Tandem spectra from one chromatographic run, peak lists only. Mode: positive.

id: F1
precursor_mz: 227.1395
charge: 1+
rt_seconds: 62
mzs: [181.089, 114.089, 153.094, 170.063, 200.057, 114.044, 86.094, 86.056, 87.057, 200.137, 187.043, 143.072]
intensities: [999, 598, 574, 451, 446, 366, 339, 330, 316, 243, 159, 154]

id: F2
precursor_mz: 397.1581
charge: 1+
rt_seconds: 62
mzs: [265.107, 140.065, 379.154, 315.026, 382.202, 379.090, 276.001, 336.123, 171.062, 282.130, 305.120, 353.139, 217.044, 283.112, 381.142, 370.150, 308.062, 382.154, 171.010, 380.143, 65.011, 247.059, 127.834, 254.073, 335.193, 366.204, 383.108, 367.156]
intensities: [999, 945, 659, 597, 566, 533, 504, 500, 482, 463, 433, 395, 327, 296, 286, 274, 268, 266, 264, 241, 240, 214, 196, 184, 144, 141, 135, 114]

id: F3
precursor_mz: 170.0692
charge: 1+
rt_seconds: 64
mzs: [68.022, 86.029, 56.993, 116.029, 93.998, 98.019, 69.015, 85.009, 87.031, 58.037, 86.013, 68.997, 58.005, 152.028, 81.998, 153.030, 142.026, 97.010, 103.010]
intensities: [999, 432, 393, 184, 171, 164, 131, 113, 111, 104, 102, 99, 95, 80, 76, 74, 64, 63, 40]

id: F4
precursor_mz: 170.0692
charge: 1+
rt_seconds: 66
mzs: [86.029, 115.021, 68.020, 104.016, 69.028, 56.020, 126.010, 128.035, 144.048, 60.052, 77.010, 143.039, 130.030, 71.008, 151.010, 117.032, 114.007, 145.041, 100.044, 116.027, 56.994, 153.030, 65.009, 144.006, 87.032, 124.039, 105.009, 142.029]
intensities: [999, 527, 495, 483, 464, 349, 299, 260, 246, 228, 226, 224, 219, 216, 163, 151, 138, 136, 131, 129, 123, 118, 109, 87, 79, 68, 63, 57]

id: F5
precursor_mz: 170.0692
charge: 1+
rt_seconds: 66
mzs: [115.021, 89.006, 68.020, 116.021, 77.009, 65.009, 98.011, 155.038, 71.013, 67.011, 142.030, 62.995, 86.028, 58.037, 90.016, 67.984, 91.007, 141.024, 117.019, 82.035, 76.002, 129.028, 154.026, 97.012, 83.042, 69.028, 50.997, 103.027]
intensities: [999, 985, 620, 590, 538, 389, 385, 279, 274, 263, 231, 228, 223, 219, 146, 145, 142, 122, 118, 99, 93, 88, 86, 80, 79, 70, 63, 57]

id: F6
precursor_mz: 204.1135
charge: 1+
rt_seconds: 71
mzs: [204.111, 132.019, 96.046, 163.083, 148.043, 128.071, 92.049, 188.069, 188.905, 178.025, 147.056, 79.054, 178.093, 69.073, 108.042, 99.047, 148.068, 190.088, 151.096, 163.041, 118.994]
intensities: [999, 97, 81, 71, 65, 59, 58, 48, 47, 40, 34, 34, 29, 27, 23, 22, 20, 19, 18, 12, 9]

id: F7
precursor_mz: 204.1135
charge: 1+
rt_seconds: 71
mzs: [189.091, 204.112, 113.048, 163.089, 148.061, 149.024, 91.050, 58.064, 97.026, 96.045, 105.069, 119.068, 69.067, 93.045, 95.028, 176.088, 124.070, 144.078, 65.042, 190.089, 189.018, 96.998, 160.077, 130.061, 161.072, 134.096, 120.076, 175.084]
intensities: [999, 728, 323, 317, 288, 272, 254, 224, 204, 186, 162, 161, 156, 154, 153, 151, 144, 135, 120, 110, 108, 98, 88, 84, 81, 81, 81, 80]

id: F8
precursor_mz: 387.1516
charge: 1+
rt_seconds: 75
mzs: [84.043, 103.050, 67.054, 107.044, 57.031, 146.987, 208.161, 208.075, 369.176, 97.024, 120.042, 238.084, 189.091, 132.080, 265.057, 95.057, 56.034, 199.145, 194.160, 140.066, 79.050, 239.109, 147.989, 84.078, 180.060, 207.083, 303.062, 156.075]
intensities: [999, 619, 503, 429, 421, 365, 356, 338, 336, 312, 299, 278, 257, 253, 246, 245, 238, 233, 231, 230, 230, 219, 213, 208, 178, 172, 137, 135]

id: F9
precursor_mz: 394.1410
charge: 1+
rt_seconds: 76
mzs: [301.086, 302.086, 320.027, 264.037, 377.096, 171.026, 265.039, 283.072, 377.163, 206.041, 310.963, 376.090]
intensities: [999, 240, 81, 81, 77, 74, 59, 48, 46, 45, 41, 41]

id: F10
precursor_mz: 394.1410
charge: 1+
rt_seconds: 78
mzs: [301.080, 376.187, 375.263, 73.053, 297.129, 377.167, 238.141]
intensities: [999, 491, 428, 398, 258, 213, 203]

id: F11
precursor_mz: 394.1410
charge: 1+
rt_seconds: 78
mzs: [301.077, 302.090, 241.119, 286.102, 271.110, 244.914, 359.110, 252.103, 303.032, 162.046, 215.043, 240.044, 253.054, 352.164, 229.086, 175.954, 99.051]
intensities: [999, 463, 460, 424, 328, 273, 230, 226, 222, 209, 188, 141, 132, 116, 95, 78, 59]

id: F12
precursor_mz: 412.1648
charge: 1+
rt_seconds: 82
mzs: [266.053, 267.054, 181.995, 268.047]
intensities: [999, 157, 146, 80]

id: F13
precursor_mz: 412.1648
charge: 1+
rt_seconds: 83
mzs: [266.104, 182.048, 267.106, 87.093, 396.216, 323.164, 379.210, 248.095, 353.144, 306.163, 287.126, 397.131, 170.050, 378.233, 378.208, 98.027, 129.052, 394.202, 145.059, 387.227, 368.100, 281.092, 285.121, 323.041]
intensities: [999, 276, 153, 124, 112, 97, 90, 89, 79, 61, 57, 57, 57, 55, 55, 52, 51, 48, 48, 47, 44, 43, 42, 40]

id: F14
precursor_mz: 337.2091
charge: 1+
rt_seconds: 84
mzs: [337.209, 249.160, 321.181, 112.072, 248.157, 236.143, 120.081, 297.077, 280.095, 183.093, 335.706, 309.191]
intensities: [999, 33, 33, 29, 27, 25, 25, 21, 14, 12, 10, 5]

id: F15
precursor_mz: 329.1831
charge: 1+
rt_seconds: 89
mzs: [70.016, 312.155, 244.107, 172.132, 134.039, 303.147, 218.075, 272.135, 198.108, 195.057, 139.065, 231.023, 251.098, 274.111, 311.123, 58.052, 178.084, 235.082, 246.117, 216.039, 287.150, 227.114, 285.158, 288.135, 231.070, 100.888, 197.127, 208.103]
intensities: [999, 850, 609, 572, 544, 453, 425, 417, 405, 375, 354, 302, 298, 288, 284, 281, 281, 275, 241, 224, 215, 205, 195, 185, 148, 144, 142, 86]

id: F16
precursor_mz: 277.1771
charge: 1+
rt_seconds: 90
mzs: [277.175, 123.039, 160.032, 111.053, 262.201, 161.084, 209.151, 145.043, 131.067, 147.051, 115.035, 199.086, 261.128, 233.068, 262.145, 261.195, 251.134, 249.172, 234.138]
intensities: [999, 93, 38, 35, 27, 26, 26, 24, 24, 23, 22, 18, 14, 14, 9, 9, 8, 7, 6]

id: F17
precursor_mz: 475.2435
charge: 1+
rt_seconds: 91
mzs: [369.213, 370.212, 367.196, 475.243, 381.240, 210.037, 54.031, 339.201, 393.203, 135.076, 227.065, 354.212, 365.189, 440.215, 246.123, 284.143, 267.104, 133.074, 324.193, 352.189, 107.046, 211.165, 157.096, 399.197, 386.233, 173.114, 131.086, 217.045]
intensities: [999, 580, 494, 444, 376, 344, 343, 336, 274, 259, 257, 255, 244, 218, 216, 214, 205, 198, 184, 173, 172, 169, 168, 162, 158, 156, 148, 148]

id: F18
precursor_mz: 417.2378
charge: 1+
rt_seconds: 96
mzs: [417.237, 175.088, 400.260, 162.077, 231.077, 228.080, 386.200, 232.108, 378.177, 401.250, 177.073, 176.075, 203.087, 130.968, 356.182, 388.480, 133.074]
intensities: [999, 36, 27, 19, 13, 11, 10, 10, 10, 9, 8, 8, 7, 7, 6, 6, 5]

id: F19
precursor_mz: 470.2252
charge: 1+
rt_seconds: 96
mzs: [470.224, 438.191, 440.232, 450.908, 116.069, 293.084, 441.274, 299.170, 396.193, 208.056, 434.059, 425.136, 388.152, 339.156, 231.112, 283.130, 452.239, 455.191, 439.222, 239.128, 414.722, 384.217, 162.090, 439.189, 343.127, 139.108, 453.216]
intensities: [999, 51, 40, 35, 33, 31, 26, 24, 21, 21, 20, 19, 19, 17, 13, 12, 12, 12, 10, 8, 8, 8, 8, 8, 7, 7, 6]

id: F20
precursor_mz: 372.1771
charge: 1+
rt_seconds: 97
mzs: [372.177, 257.160, 223.101, 149.080, 316.238, 222.103, 144.087, 209.092, 275.146, 277.133, 256.111, 340.207, 171.117, 298.113, 58.063, 215.104, 201.132, 327.239, 212.035, 195.117, 261.067, 282.173, 258.160, 218.131, 177.062, 208.023, 216.154, 57.037]
intensities: [999, 156, 142, 105, 104, 94, 93, 91, 85, 83, 82, 75, 75, 64, 60, 60, 55, 54, 53, 52, 52, 50, 50, 50, 48, 46, 45, 44]

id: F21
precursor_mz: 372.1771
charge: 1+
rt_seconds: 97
mzs: [175.086, 145.099, 263.174, 241.124, 109.097, 186.052, 135.051, 67.051, 186.125, 202.112, 150.122, 143.079, 358.246, 163.081, 195.083, 203.065, 138.078, 180.088, 161.068, 119.052, 173.106, 340.205, 196.081, 210.095, 84.047, 84.078, 194.066, 145.079]
intensities: [999, 548, 541, 490, 440, 394, 393, 365, 355, 338, 330, 320, 314, 296, 290, 279, 270, 247, 244, 242, 242, 235, 231, 229, 215, 203, 198, 192]

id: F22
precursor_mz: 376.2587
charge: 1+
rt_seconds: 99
mzs: [376.257, 163.084, 137.015, 360.181, 320.100, 86.096, 275.089, 137.064, 175.080, 343.219, 274.114, 200.075, 189.095, 278.125, 268.103, 191.147, 251.112, 297.140, 60.973, 105.070, 336.168, 359.173, 258.147, 231.076, 60.048, 133.099, 324.141, 218.077]
intensities: [999, 123, 94, 84, 81, 78, 76, 76, 71, 70, 60, 59, 58, 56, 55, 54, 52, 51, 51, 51, 51, 51, 51, 49, 47, 46, 46, 45]

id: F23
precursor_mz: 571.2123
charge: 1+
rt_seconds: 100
mzs: [571.218, 140.065, 368.062, 110.102, 138.050, 555.277, 473.106, 162.015, 564.766, 324.101, 392.190, 442.215, 498.945, 393.176, 323.678, 413.227, 502.994, 259.105, 228.148, 169.094, 466.237, 278.173, 499.239, 179.003, 542.264, 58.958, 554.261, 444.260]
intensities: [999, 425, 274, 233, 200, 190, 147, 140, 140, 136, 132, 132, 132, 126, 125, 122, 121, 120, 120, 118, 116, 116, 115, 107, 106, 104, 103, 101]

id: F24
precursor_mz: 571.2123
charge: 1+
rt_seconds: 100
mzs: [458.186, 479.241, 571.212, 487.227, 140.066, 347.122, 409.163, 277.164, 193.131, 288.093, 454.195, 88.037, 138.050, 407.234, 270.105, 554.233, 455.223, 194.058, 210.063, 243.144, 462.740, 130.913, 533.279, 227.056, 91.050, 120.080, 345.199, 239.151]
intensities: [999, 963, 928, 888, 774, 750, 714, 675, 643, 625, 611, 601, 573, 570, 564, 509, 506, 501, 498, 492, 490, 483, 472, 470, 469, 464, 460, 459]

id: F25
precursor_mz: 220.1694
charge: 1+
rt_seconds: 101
mzs: [149.093, 79.054, 193.121, 83.084, 95.086, 105.049, 150.087, 109.055, 206.093, 104.050, 55.056, 117.070, 84.079, 91.049, 119.083, 147.057, 57.072, 136.074, 183.956, 220.169, 204.092, 157.097, 161.071, 93.066, 162.094, 107.081, 179.103, 140.142]
intensities: [999, 937, 889, 763, 745, 682, 682, 659, 650, 634, 629, 628, 570, 542, 534, 524, 491, 490, 480, 454, 447, 446, 442, 434, 396, 388, 361, 354]

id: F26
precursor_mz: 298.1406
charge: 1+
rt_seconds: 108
mzs: [298.137, 254.150, 256.164, 230.121, 187.122, 283.187, 178.094, 253.187]
intensities: [999, 76, 76, 42, 30, 20, 13, 11]

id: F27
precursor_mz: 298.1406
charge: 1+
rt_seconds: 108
mzs: [256.164, 202.117, 119.034, 124.053, 162.957, 283.170, 79.054, 262.083, 108.085, 231.008, 168.078, 213.104, 260.167, 109.097, 175.088, 173.104, 82.064, 98.972, 164.118, 185.108, 218.110, 253.121]
intensities: [999, 306, 305, 267, 189, 189, 174, 170, 141, 139, 134, 127, 127, 106, 101, 99, 93, 91, 90, 70, 42, 42]

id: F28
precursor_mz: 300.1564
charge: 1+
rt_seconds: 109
mzs: [300.153, 119.029, 187.094, 188.102, 201.112, 97.098, 130.061, 69.065, 275.105, 275.208, 232.081, 231.100, 233.074, 261.164, 79.051, 121.094, 157.012, 177.056, 55.052, 257.152, 226.065, 121.077, 203.125, 182.092, 244.135, 219.101, 283.191, 267.072]
intensities: [999, 138, 51, 50, 46, 45, 43, 41, 41, 40, 38, 35, 30, 29, 26, 24, 23, 22, 21, 20, 18, 17, 17, 16, 15, 15, 14, 14]

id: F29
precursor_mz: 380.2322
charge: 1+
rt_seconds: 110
mzs: [380.229, 307.208, 135.050, 348.203, 365.695, 260.121, 366.208, 255.122, 350.221, 349.207, 195.122, 89.057, 296.062, 277.035, 363.188, 245.147, 352.198, 160.095, 252.082, 147.110, 365.132, 336.224, 164.070, 318.237, 137.013, 309.209, 240.116, 353.210]
intensities: [999, 388, 301, 268, 175, 123, 123, 119, 116, 104, 100, 100, 98, 90, 89, 88, 88, 83, 83, 69, 63, 63, 62, 62, 62, 57, 57, 53]

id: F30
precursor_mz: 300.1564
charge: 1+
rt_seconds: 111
mzs: [300.154, 273.193, 178.094, 273.103, 185.031, 236.196, 178.072, 191.134, 257.191, 285.193]
intensities: [999, 132, 63, 42, 36, 32, 28, 25, 22, 19]

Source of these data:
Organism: Antarctic bacteria
Mass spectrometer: Agilent QTOF
Run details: treatment: sodium nitroprusside (SNP); medium: CGA
Data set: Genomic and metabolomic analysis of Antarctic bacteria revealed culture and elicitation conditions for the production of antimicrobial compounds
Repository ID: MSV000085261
